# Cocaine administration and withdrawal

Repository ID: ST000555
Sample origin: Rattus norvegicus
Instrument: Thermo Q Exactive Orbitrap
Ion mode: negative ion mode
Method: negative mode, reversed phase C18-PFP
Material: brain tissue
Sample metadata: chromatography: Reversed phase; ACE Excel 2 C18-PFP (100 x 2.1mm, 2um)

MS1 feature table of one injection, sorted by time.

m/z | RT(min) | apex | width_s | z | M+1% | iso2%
417.3 | 2.31 | 7.5e3 | 2 | - | - | -
511.3 | 2.31 | 7.4e3 | 3 | - | - | -
842.1 | 2.31 | 7.1e3 | 2 | 1 | 50 | -
862.3 | 2.31 | 6.0e3 | 4 | - | - | -
299.1 | 2.32 | 9.1e3 | 2 | 1 | 32 | -
506.2 | 2.32 | 8.7e3 | 2 | 1 | 38 | -
287.1 | 2.32 | 6.4e3 | 1 | - | - | -
233.1 | 2.32 | 1.7e4 | 2 | - | - | -
358.0 | 2.32 | 1.5e4 | 2 | - | - | -
253.2 | 2.32 | 5.7e3 | 9 | - | - | -
258.1 | 2.33 | 2.6e4 | 2 | 1 | 17 | -
608.3 | 2.33 | 1.2e4 | 2 | 1 | 33 | -
265.2 | 2.33 | 9.7e3 | 2 | - | - | -
388.2 | 2.34 | 5.9e3 | 2 | - | - | -
477.2 | 2.35 | 2.1e4 | 2 | 1 | 31 | -
122.0 | 2.35 | 3.8e4 | 2 | - | - | -
373.1 | 2.35 | 2.7e4 | 2 | 1 | 24 | -
666.2 | 2.35 | 7.9e3 | 2 | - | - | -
248.0 | 2.36 | 2.8e4 | 2 | - | - | -
204.0 | 2.36 | 8.9e3 | 2 | - | - | -
972.1 | 2.36 | 7.9e3 | 3 | 1 | 56 | -
971.6 | 2.36 | 7.9e3 | 3 | - | - | -
963.3 | 2.36 | 7.4e3 | 2 | 1 | 52 | -
667.6 | 2.37 | 1.1e4 | 3 | 1 | 55 | -
468.1 | 2.37 | 9.7e3 | 2 | 1 | 39 | -
326.1 | 2.37 | 9.6e3 | 4 | - | - | -
272.1 | 2.37 | 9.4e3 | 2 | - | - | -
310.1 | 2.37 | 7.7e3 | 2 | - | - | -
330.2 | 2.37 | 6.8e3 | 2 | 1 | 35 | -
765.6 | 2.37 | 6.7e3 | 3 | - | - | -
516.2 | 2.37 | 5.8e3 | 3 | - | - | -
178.1 | 2.38 | 5.8e3 | 3 | - | - | -
383.2 | 2.39 | 9.2e3 | 2 | - | - | -
394.2 | 2.39 | 8.6e3 | 2 | - | - | -
624.2 | 2.39 | 8.5e3 | 4 | 1 | 60 | -
731.0 | 2.39 | 8.3e3 | 3 | - | - | -
325.1 | 2.39 | 7.9e3 | 2 | - | - | -
743.1 | 2.39 | 7.5e3 | 2 | - | - | -
708.2 | 2.39 | 6.6e3 | 2 | - | - | -
269.1 | 2.39 | 3.1e4 | 2 | 1 | 27 | -
444.1 | 2.39 | 1.7e4 | 2 | - | - | -
648.2 | 2.39 | 1.4e4 | 4 | 1 | 39 | 22
376.2 | 2.39 | 1.3e4 | 2 | - | - | -
458.1 | 2.39 | 1.3e4 | 2 | 1 | 26 | -
445.2 | 2.39 | 1.2e4 | 2 | 1 | 24 | -
812.8 | 2.39 | 1.1e4 | 2 | - | - | -
852.2 | 2.40 | 3.1e4 | 2 | 1 | 46 | 26
368.1 | 2.40 | 1.7e4 | 2 | 1 | 33 | -
905.9 | 2.40 | 1.4e4 | 2 | - | - | -
370.2 | 2.41 | 2.1e4 | 2 | 1 | 26 | -
874.1 | 2.41 | 7.5e3 | 2 | - | - | -
322.1 | 2.42 | 3.2e4 | 2 | 1 | 25 | -
260.1 | 2.42 | 2.7e4 | 2 | - | - | -
314.3 | 2.43 | 6.3e3 | 2 | - | - | -
192.1 | 2.43 | 1.6e4 | 2 | 1 | 21 | -
288.1 | 2.43 | 7.9e3 | 2 | - | - | -
165.0 | 2.43 | 7.1e3 | 3 | - | - | -
713.0 | 2.43 | 6.1e3 | 4 | - | - | -
261.2 | 2.44 | 1.2e4 | 2 | - | - | -
249.2 | 2.44 | 6.7e3 | 3 | - | - | -
275.2 | 2.45 | 2.1e4 | 2 | 1 | 22 | -
506.2 | 2.45 | 1.9e4 | 2 | 1 | 34 | 21
227.1 | 2.46 | 1.2e4 | 3 | - | - | -
457.2 | 2.46 | 6.7e3 | 2 | - | - | -
418.2 | 2.46 | 6.6e3 | 3 | 1 | 41 | -
576.2 | 2.46 | 1.5e4 | 2 | 1 | 42 | -
468.2 | 2.46 | 1.1e4 | 2 | - | - | -
446.1 | 2.47 | 3.2e4 | 2 | 1 | 20 | 9
273.1 | 2.47 | 1.5e4 | 2 | - | - | -
417.3 | 2.47 | 8.5e3 | 3 | - | - | -
297.1 | 2.48 | 8.6e3 | 2 | 1 | 18 | 24
302.1 | 2.48 | 6.5e3 | 2 | - | - | -
363.1 | 2.50 | 3.3e4 | 2 | 1 | 26 | 7
690.2 | 2.50 | 3.1e4 | 3 | 1 | 41 | -
848.8 | 2.50 | 1.6e4 | 3 | 1 | 50 | -
870.8 | 2.50 | 1.2e4 | 2 | 1 | 71 | -
931.7 | 2.50 | 6.2e3 | 2 | - | - | -
893.0 | 2.50 | 5.6e3 | 3 | 1 | 71 | -
402.1 | 2.50 | 2.2e4 | 3 | 1 | 22 | 20
351.2 | 2.50 | 1.9e4 | 2 | - | - | -
245.2 | 2.50 | 1.0e4 | 2 | - | - | -
912.4 | 2.50 | 9.6e3 | 4 | - | - | -
450.3 | 2.50 | 8.1e3 | 2 | 1 | 24 | -
352.2 | 2.50 | 8.0e3 | 2 | - | - | -
804.9 | 2.50 | 7.7e3 | 2 | 1 | 51 | -
426.2 | 2.50 | 5.9e3 | 4 | - | - | -
264.2 | 2.50 | 5.8e3 | 3 | - | - | -
913.1 | 2.51 | 1.7e4 | 3 | - | - | -
515.2 | 2.51 | 6.2e3 | 3 | - | - | -
265.1 | 2.52 | 1.5e4 | 2 | 1 | 22 | -
126.2 | 2.52 | 1.5e4 | 2 | - | - | -
862.4 | 2.52 | 7.1e3 | 4 | - | - | -
284.2 | 2.52 | 5.9e3 | 5 | - | - | -
221.1 | 2.54 | 1.4e4 | 2 | - | - | -
214.1 | 2.54 | 7.9e3 | 2 | - | - | -
144.1 | 2.54 | 1.2e4 | 2 | - | - | -
661.5 | 2.54 | 7.1e3 | 2 | 1 | 35 | -
543.2 | 2.55 | 1.5e4 | 2 | 1 | 39 | -
463.2 | 2.56 | 7.0e3 | 3 | - | - | -
427.3 | 2.56 | 6.5e3 | 3 | - | - | -
441.1 | 2.57 | 2.3e4 | 3 | 1 | 25 | 15
389.2 | 2.57 | 2.2e4 | 2 | - | - | -
619.1 | 2.57 | 8.9e3 | 2 | - | - | -
385.2 | 2.58 | 1.3e4 | 2 | 1 | 28 | -
215.1 | 2.58 | 1.1e4 | 3 | - | - | -
796.0 | 2.58 | 8.4e3 | 2 | - | - | -
265.1 | 2.58 | 7.7e3 | 2 | - | - | -
259.1 | 2.58 | 7.3e3 | 2 | - | - | -
407.1 | 2.58 | 6.3e3 | 4 | - | - | -
302.1 | 2.58 | 5.7e3 | 2 | - | - | -
354.2 | 2.58 | 1.2e4 | 2 | - | - | -
657.3 | 2.58 | 9.5e3 | 2 | 1 | 43 | -
840.9 | 2.58 | 8.5e3 | 4 | - | - | -
373.2 | 2.58 | 8.3e3 | 2 | 1 | 30 | -
751.1 | 2.58 | 6.6e3 | 5 | - | - | -
508.1 | 2.58 | 5.7e3 | 3 | - | - | -
929.8 | 2.59 | 9.4e3 | 2 | - | - | -
436.2 | 2.59 | 7.8e3 | 3 | - | - | -
576.2 | 2.60 | 1.1e4 | 4 | - | - | -
271.1 | 2.61 | 1.6e4 | 3 | 1 | 21 | -
353.3 | 2.61 | 6.5e3 | 2 | - | - | -
500.4 | 2.61 | 5.9e3 | 2 | - | - | -
288.2 | 2.62 | 6.9e3 | 2 | 1 | 24 | -
974.1 | 2.62 | 6.3e3 | 5 | - | - | -
123.1 | 2.62 | 6.2e3 | 2 | - | - | -
801.0 | 2.63 | 2.6e4 | 1 | 1 | 49 | -
411.1 | 2.63 | 2.4e4 | 2 | 1 | 22 | -
803.4 | 2.64 | 1.2e4 | 4 | - | - | -
774.7 | 2.64 | 9.1e3 | 2 | 1 | 41 | -
208.1 | 2.65 | 7.9e3 | 2 | - | - | -
501.3 | 2.65 | 6.8e3 | 4 | - | - | -
610.2 | 2.65 | 6.4e3 | 2 | 1 | 40 | -
319.1 | 2.65 | 1.7e4 | 3 | 1 | 14 | -
444.1 | 2.65 | 8.6e3 | 7 | - | - | -
907.6 | 2.65 | 7.3e3 | 3 | 1 | 56 | -
241.2 | 2.65 | 5.6e3 | 2 | - | - | -
819.4 | 2.66 | 1.2e4 | 3 | 1 | 53 | -
648.2 | 2.66 | 6.4e3 | 2 | - | - | -
907.2 | 2.66 | 5.9e3 | 5 | 1 | 69 | -
261.2 | 2.67 | 6.8e3 | 2 | - | - | -
387.2 | 2.68 | 1.2e4 | 2 | - | - | -
780.6 | 2.68 | 7.2e3 | 2 | - | - | -
779.9 | 2.68 | 5.7e3 | 6 | - | - | -
337.1 | 2.69 | 1.7e4 | 2 | - | - | -
271.2 | 2.69 | 1.0e4 | 2 | - | - | -
344.2 | 2.69 | 7.5e3 | 3 | - | - | -
892.7 | 2.69 | 9.9e3 | 4 | - | - | -
871.1 | 2.69 | 7.7e3 | 2 | 1 | 71 | -
504.1 | 2.69 | 7.5e3 | 4 | - | - | -
486.1 | 2.70 | 2.8e4 | 2 | 1 | 30 | -
571.3 | 2.70 | 1.7e4 | 2 | 1 | 30 | 16
373.1 | 2.70 | 1.0e4 | 2 | 1 | 37 | -
522.2 | 2.70 | 1.0e4 | 2 | - | - | -
892.3 | 2.70 | 7.8e3 | 4 | 1 | 44 | -
472.3 | 2.70 | 6.6e3 | 3 | - | - | -
842.5 | 2.70 | 6.6e3 | 1 | - | - | -
502.1 | 2.70 | 6.5e3 | 6 | - | - | -
653.2 | 2.70 | 5.9e3 | 3 | - | - | -
916.6 | 2.71 | 1.6e4 | 2 | 1 | 53 | -
937.4 | 2.71 | 8.8e3 | 5 | - | - | -
435.2 | 2.71 | 8.7e3 | 3 | - | - | -
471.3 | 2.71 | 7.3e3 | 1 | - | - | -
293.2 | 2.71 | 6.2e3 | 4 | 1 | 30 | -
436.2 | 2.72 | 3.2e4 | 3 | 1 | 25 | 16
222.7 | 2.72 | 2.3e4 | 2 | - | - | -
860.7 | 2.72 | 1.7e4 | 2 | - | - | -
837.1 | 2.72 | 1.2e4 | 4 | 1 | 57 | -
511.9 | 2.72 | 9.0e3 | 3 | 1 | 37 | -
839.2 | 2.72 | 7.1e3 | 5 | - | - | -
951.9 | 2.72 | 6.2e3 | 5 | - | - | -
828.2 | 2.72 | 3.6e4 | 2 | - | - | -
355.1 | 2.72 | 3.5e4 | 2 | 1 | 16 | -
206.6 | 2.72 | 2.3e4 | 2 | - | - | -
338.2 | 2.72 | 1.3e4 | 4 | - | - | -
601.9 | 2.73 | 3.3e4 | 2 | 1 | 28 | -
873.1 | 2.73 | 8.2e3 | 5 | 1 | 56 | -
304.1 | 2.73 | 6.2e3 | 2 | - | - | -
792.7 | 2.74 | 1.0e4 | 3 | - | - | -
335.2 | 2.74 | 1.0e4 | 2 | 1 | 26 | -
242.2 | 2.75 | 2.3e4 | 2 | 1 | 15 | -
486.2 | 2.75 | 1.2e4 | 2 | 1 | 49 | -
794.8 | 2.75 | 1.1e4 | 2 | - | - | -
793.6 | 2.75 | 8.7e3 | 3 | - | - | -
816.9 | 2.75 | 8.6e3 | 7 | 1 | 36 | -
655.3 | 2.75 | 6.7e3 | 3 | 1 | 34 | -
230.2 | 2.76 | 1.3e4 | 2 | - | - | -
334.1 | 2.76 | 1.2e4 | 2 | - | - | -
780.5 | 2.76 | 9.5e3 | 3 | - | - | -
823.1 | 2.76 | 9.3e3 | 4 | - | - | -
467.2 | 2.76 | 7.4e3 | 3 | - | - | -
895.0 | 2.76 | 7.4e3 | 2 | - | - | -
631.3 | 2.76 | 6.9e3 | 3 | - | - | -
363.2 | 2.76 | 6.8e3 | 3 | - | - | -
945.5 | 2.76 | 6.2e3 | 3 | - | - | -
359.1 | 2.76 | 1.9e4 | 2 | - | - | -
800.8 | 2.76 | 1.8e4 | 2 | 1 | 45 | -
372.3 | 2.76 | 6.8e3 | 2 | - | - | -
938.6 | 2.78 | 1.1e4 | 3 | - | - | -
911.0 | 2.78 | 9.3e3 | 3 | - | - | -
690.1 | 2.78 | 9.1e3 | 2 | 1 | 42 | -
969.9 | 2.78 | 6.4e3 | 2 | - | - | -
781.8 | 2.79 | 1.2e4 | 3 | - | - | -
305.0 | 2.79 | 9.4e3 | 2 | - | - | -
911.4 | 2.79 | 6.4e3 | 3 | 1 | 82 | -
901.7 | 2.79 | 5.6e3 | 2 | - | - | -
861.2 | 2.79 | 1.0e4 | 2 | - | - | -
388.1 | 2.79 | 8.6e3 | 2 | - | - | -
968.7 | 2.79 | 5.7e3 | 5 | - | - | -
410.2 | 2.80 | 2.1e4 | 2 | 1 | 37 | 16
736.2 | 2.80 | 1.8e4 | 2 | 1 | 48 | -
263.1 | 2.82 | 1.8e4 | 2 | - | - | -
379.2 | 2.82 | 1.7e4 | 2 | - | - | -
739.0 | 2.83 | 3.7e4 | 2 | 1 | 21 | -
359.1 | 2.83 | 2.6e4 | 2 | - | - | -
574.2 | 2.83 | 1.6e4 | 2 | 1 | 46 | 16
430.2 | 2.83 | 7.0e3 | 2 | - | - | -
596.2 | 2.83 | 6.6e3 | 4 | - | - | -
229.1 | 2.83 | 6.5e3 | 2 | - | - | -
739.4 | 2.83 | 2.3e4 | 2 | - | - | -
750.1 | 2.83 | 7.1e3 | 3 | - | - | -
524.2 | 2.83 | 6.8e3 | 4 | - | - | -
522.0 | 2.84 | 1.9e4 | 5 | 1 | 27 | -
397.1 | 2.84 | 1.4e4 | 2 | - | - | -
458.2 | 2.84 | 1.0e4 | 2 | 1 | 29 | -
515.3 | 2.84 | 8.9e3 | 2 | - | - | -
887.4 | 2.84 | 6.1e3 | 4 | 1 | 77 | -
206.0 | 2.85 | 1.8e4 | 2 | - | - | -
354.2 | 2.85 | 5.7e3 | 4 | - | - | -
543.4 | 2.86 | 1.1e4 | 2 | - | - | -
350.1 | 2.87 | 3.5e4 | 2 | 1 | 17 | 19
465.2 | 2.87 | 2.2e4 | 2 | - | - | -
699.1 | 2.87 | 2.1e4 | 3 | - | - | -
549.0 | 2.87 | 9.1e3 | 5 | - | - | -
300.2 | 2.87 | 7.5e3 | 2 | - | - | -
340.3 | 2.87 | 2.5e4 | 2 | 1 | 21 | 19
388.1 | 2.87 | 2.4e4 | 2 | 1 | 33 | -
267.2 | 2.87 | 1.5e4 | 2 | 1 | 24 | -
324.3 | 2.87 | 1.2e4 | 2 | 1 | 35 | -
238.1 | 2.87 | 1.2e4 | 2 | - | - | -
456.2 | 2.87 | 1.2e4 | 5 | - | - | -
495.1 | 2.87 | 1.2e4 | 2 | - | - | -
441.2 | 2.87 | 1.2e4 | 2 | 1 | 42 | -
551.2 | 2.87 | 6.5e3 | 3 | 1 | 53 | -
240.2 | 2.87 | 6.4e3 | 5 | - | - | -
278.1 | 2.87 | 6.2e3 | 2 | - | - | -
469.1 | 2.87 | 6.0e3 | 3 | - | - | -
557.1 | 2.87 | 6.0e3 | 6 | - | - | -
422.2 | 2.88 | 2.8e4 | 3 | - | - | -
330.2 | 2.88 | 2.6e4 | 2 | 1 | 13 | -
786.2 | 2.88 | 1.7e4 | 3 | - | - | -
658.0 | 2.88 | 1.6e4 | 2 | 1 | 31 | -
897.5 | 2.88 | 1.4e4 | 2 | - | - | -
494.5 | 2.88 | 1.3e4 | 4 | - | - | -
960.0 | 2.88 | 1.3e4 | 3 | 1 | 58 | -
545.0 | 2.88 | 1.2e4 | 2 | - | - | -
652.1 | 2.88 | 1.1e4 | 2 | 1 | 46 | -
466.2 | 2.88 | 1.1e4 | 2 | - | - | -
332.2 | 2.88 | 1.1e4 | 2 | 1 | 32 | -
851.2 | 2.88 | 1.1e4 | 3 | - | - | -
546.2 | 2.88 | 1.1e4 | 2 | 1 | 51 | -
972.4 | 2.88 | 1.0e4 | 2 | - | - | -
947.3 | 2.88 | 1.0e4 | 3 | 1 | 32 | -
496.0 | 2.88 | 9.4e3 | 2 | - | - | -
702.1 | 2.88 | 9.0e3 | 2 | - | - | -
549.8 | 2.88 | 8.6e3 | 2 | - | - | -
584.9 | 2.88 | 8.3e3 | 2 | - | - | -
439.0 | 2.88 | 8.1e3 | 3 | - | - | -
871.1 | 2.88 | 8.1e3 | 5 | - | - | -
907.3 | 2.88 | 7.6e3 | 2 | - | - | -
858.1 | 2.88 | 7.4e3 | 5 | - | - | -
636.1 | 2.88 | 7.4e3 | 2 | - | - | -
956.0 | 2.88 | 7.2e3 | 2 | - | - | -
997.9 | 2.88 | 7.0e3 | 4 | - | - | -
386.2 | 2.88 | 6.9e3 | 3 | - | - | -
970.7 | 2.88 | 6.8e3 | 3 | - | - | -
437.1 | 2.88 | 6.4e3 | 4 | - | - | -
205.2 | 2.88 | 6.3e3 | 2 | - | - | -
316.2 | 2.88 | 6.2e3 | 2 | - | - | -
334.1 | 2.88 | 6.1e3 | 3 | - | - | -
500.3 | 2.88 | 6.0e3 | 4 | - | - | -
800.5 | 2.88 | 5.9e3 | 2 | - | - | -
298.1 | 2.88 | 5.9e3 | 4 | - | - | -
586.9 | 2.88 | 5.9e3 | 2 | - | - | -
479.2 | 2.88 | 5.8e3 | 3 | - | - | -
519.8 | 2.88 | 3.2e4 | 2 | - | - | -
841.1 | 2.88 | 2.1e4 | 2 | 1 | 60 | -
642.1 | 2.88 | 2.1e4 | 3 | - | - | -
639.9 | 2.88 | 2.0e4 | 3 | 1 | 43 | -
839.0 | 2.88 | 1.8e4 | 2 | 1 | 49 | -
843.0 | 2.88 | 1.6e4 | 2 | 1 | 47 | -
423.1 | 2.88 | 1.5e4 | 4 | - | - | -
859.2 | 2.88 | 1.4e4 | 2 | - | - | -
660.1 | 2.88 | 1.3e4 | 2 | 1 | 27 | -
275.2 | 2.88 | 1.2e4 | 2 | - | - | -
700.1 | 2.88 | 1.2e4 | 3 | 1 | 68 | -
891.2 | 2.88 | 1.1e4 | 2 | - | - | -
355.2 | 2.88 | 1.0e4 | 2 | - | - | -
639.2 | 2.88 | 1.0e4 | 3 | - | - | -
984.4 | 2.88 | 9.4e3 | 3 | - | - | -
916.2 | 2.88 | 9.3e3 | 3 | - | - | -
963.7 | 2.88 | 9.1e3 | 3 | - | - | -
965.1 | 2.88 | 8.1e3 | 2 | - | - | -
644.0 | 2.88 | 8.0e3 | 3 | - | - | -
919.0 | 2.88 | 7.9e3 | 3 | - | - | -
982.6 | 2.88 | 7.9e3 | 2 | - | - | -
284.1 | 2.88 | 7.2e3 | 2 | - | - | -
878.9 | 2.88 | 7.1e3 | 3 | - | - | -
877.0 | 2.88 | 6.9e3 | 2 | - | - | -
952.0 | 2.88 | 6.1e3 | 2 | - | - | -
865.4 | 2.88 | 5.9e3 | 2 | - | - | -
959.5 | 2.88 | 5.7e3 | 3 | - | - | -
181.0 | 2.89 | 3.6e4 | 2 | - | - | -
691.8 | 2.89 | 3.4e4 | 2 | 1 | 43 | -
694.0 | 2.89 | 2.4e4 | 2 | 1 | 41 | -
328.3 | 2.89 | 2.1e4 | 2 | 1 | 36 | -
622.1 | 2.89 | 2.0e4 | 3 | 1 | 36 | 19
509.3 | 2.89 | 1.9e4 | 2 | 1 | 30 | 20
894.6 | 2.89 | 1.5e4 | 3 | - | - | -
183.1 | 2.89 | 1.4e4 | 3 | - | - | -
904.8 | 2.89 | 1.4e4 | 1 | - | - | -
944.3 | 2.89 | 1.1e4 | 2 | 1 | 84 | -
708.0 | 2.89 | 9.5e3 | 2 | - | - | -
634.2 | 2.89 | 9.4e3 | 4 | - | - | -
749.6 | 2.89 | 8.8e3 | 2 | - | - | -
863.0 | 2.89 | 8.7e3 | 3 | 1 | 73 | -
861.0 | 2.89 | 8.1e3 | 4 | 1 | 61 | -
707.0 | 2.89 | 8.0e3 | 2 | - | - | -
750.3 | 2.89 | 7.9e3 | 2 | - | - | -
954.2 | 2.89 | 7.9e3 | 5 | - | - | -
662.1 | 2.89 | 7.6e3 | 4 | - | - | -
633.3 | 2.89 | 7.6e3 | 2 | - | - | -
986.7 | 2.89 | 7.2e3 | 5 | - | - | -
279.3 | 2.89 | 7.1e3 | 2 | - | - | -
502.0 | 2.89 | 6.5e3 | 2 | 1 | 51 | -
235.2 | 2.89 | 6.3e3 | 3 | - | - | -
655.5 | 2.89 | 6.1e3 | 2 | - | - | -
880.6 | 2.89 | 5.9e3 | 2 | - | - | -
536.2 | 2.89 | 5.7e3 | 2 | - | - | -
824.9 | 2.90 | 1.6e4 | 3 | - | - | -
914.7 | 2.90 | 1.4e4 | 4 | - | - | -
258.2 | 2.90 | 1.3e4 | 2 | - | - | -
371.1 | 2.90 | 1.3e4 | 5 | - | - | -
942.6 | 2.90 | 1.2e4 | 4 | 1 | 67 | -
637.9 | 2.90 | 1.2e4 | 3 | - | - | -
906.3 | 2.90 | 1.0e4 | 4 | - | - | -
427.3 | 2.90 | 9.4e3 | 2 | - | - | -
856.2 | 2.90 | 9.4e3 | 2 | 1 | 68 | -
281.3 | 2.90 | 9.2e3 | 5 | - | - | -
908.4 | 2.90 | 9.2e3 | 3 | - | - | -
846.2 | 2.90 | 7.4e3 | 2 | 1 | 68 | -
662.4 | 2.90 | 7.0e3 | 5 | - | - | -
283.2 | 2.90 | 6.7e3 | 4 | - | - | -
457.2 | 2.90 | 6.6e3 | 2 | - | - | -
178.1 | 2.90 | 6.1e3 | 2 | - | - | -
893.0 | 2.90 | 5.9e3 | 4 | - | - | -
169.1 | 2.90 | 5.8e3 | 16 | - | - | -
581.1 | 2.90 | 2.5e4 | 2 | 1 | 45 | -
560.3 | 2.90 | 1.7e4 | 2 | - | - | -
438.2 | 2.90 | 1.6e4 | 2 | - | - | -
583.1 | 2.90 | 1.5e4 | 4 | - | - | -
894.0 | 2.90 | 1.5e4 | 3 | - | - | -
540.2 | 2.90 | 9.7e3 | 2 | - | - | -
681.7 | 2.90 | 9.2e3 | 2 | 1 | 67 | -
167.1 | 2.90 | 9.0e3 | 2 | - | - | -
802.0 | 2.90 | 8.7e3 | 3 | - | - | -
833.8 | 2.90 | 8.4e3 | 2 | 1 | 39 | -
966.1 | 2.90 | 8.3e3 | 4 | - | - | -
428.3 | 2.90 | 7.5e3 | 4 | - | - | -
372.2 | 2.90 | 6.8e3 | 4 | - | - | -
259.3 | 2.90 | 6.7e3 | 3 | - | - | -
282.1 | 2.90 | 6.5e3 | 5 | - | - | -
541.1 | 2.90 | 6.2e3 | 4 | - | - | -
957.7 | 2.90 | 6.1e3 | 2 | - | - | -
985.2 | 2.90 | 5.9e3 | 3 | - | - | -
757.3 | 2.90 | 5.7e3 | 2 | - | - | -
444.0 | 2.91 | 3.5e4 | 2 | 1 | 27 | -
738.1 | 2.91 | 3.0e4 | 2 | 1 | 45 | -
270.1 | 2.91 | 2.3e4 | 6 | 1 | 21 | -
679.7 | 2.91 | 1.8e4 | 2 | - | - | -
446.0 | 2.91 | 1.5e4 | 2 | - | - | -
832.1 | 2.91 | 9.8e3 | 2 | 1 | 55 | -
831.3 | 2.91 | 9.5e3 | 3 | - | - | -
301.3 | 2.91 | 9.1e3 | 4 | - | - | -
161.1 | 2.91 | 9.1e3 | 3 | - | - | -
804.2 | 2.91 | 7.9e3 | 4 | - | - | -
932.6 | 2.91 | 7.8e3 | 3 | 1 | 75 | -
565.0 | 2.91 | 6.9e3 | 2 | - | - | -
958.4 | 2.91 | 6.5e3 | 4 | - | - | -
299.3 | 2.91 | 6.3e3 | 2 | - | - | -
834.0 | 2.91 | 6.2e3 | 4 | - | - | -
896.6 | 2.91 | 6.1e3 | 2 | - | - | -
735.1 | 2.91 | 6.0e3 | 4 | - | - | -
783.3 | 2.92 | 3.1e4 | 3 | 1 | 45 | 24
923.1 | 2.92 | 1.7e4 | 2 | 1 | 40 | -
920.1 | 2.92 | 1.1e4 | 3 | 1 | 57 | -
758.0 | 2.92 | 8.1e3 | 3 | - | - | -
628.2 | 2.93 | 1.3e4 | 2 | 1 | 28 | -
729.1 | 2.93 | 7.2e3 | 3 | - | - | -
272.2 | 2.93 | 7.0e3 | 5 | - | - | -
660.5 | 2.93 | 5.9e3 | 3 | 1 | 60 | -
